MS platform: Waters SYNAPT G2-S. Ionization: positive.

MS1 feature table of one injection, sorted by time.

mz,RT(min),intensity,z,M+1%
321.027,0.41,6.2e2,-,-
348.923,0.41,5.0e2,-,-
114.997,0.41,5.0e2,-,-
175.045,0.41,4.9e2,-,-
141.040,0.41,4.7e2,-,-
216.943,0.41,4.7e2,-,-
171.063,0.41,4.4e2,-,-
234.984,0.41,4.4e2,-,-
241.022,0.41,4.4e2,-,-
229.004,0.43,1.2e3,-,-
118.921,0.43,9.6e2,-,-
190.932,0.43,9.3e2,-,-
151.001,0.43,8.5e2,-,-
224.052,0.43,6.8e2,-,-
242.954,0.43,5.7e2,-,-
276.968,0.43,5.0e2,-,-
361.020,0.43,4.9e2,-,-
110.009,0.44,9.7e2,-,-
239.950,0.44,6.0e2,-,-
250.959,0.44,5.3e2,-,-
243.953,0.44,4.8e2,-,-
171.148,0.44,4.3e2,-,-
183.954,0.44,4.3e2,-,-
190.984,0.44,4.3e2,-,-
136.931,0.46,5.0e3,-,-
166.978,0.46,1.4e3,-,-
112.956,0.46,9.4e2,-,-
139.980,0.46,9.4e2,-,-
306.999,0.46,8.7e2,-,-
175.920,0.46,8.5e2,-,-
116.964,0.46,7.3e2,-,-
147.982,0.46,6.1e2,-,-
222.984,0.46,5.5e2,-,-
274.958,0.46,5.0e2,-,-
188.001,0.48,1.6e3,-,-
130.967,0.48,8.9e2,-,-
245.985,0.48,4.0e2,-,-
206.995,0.49,6.6e2,-,-
152.904,0.49,6.6e2,-,-
191.941,0.49,6.5e2,-,-
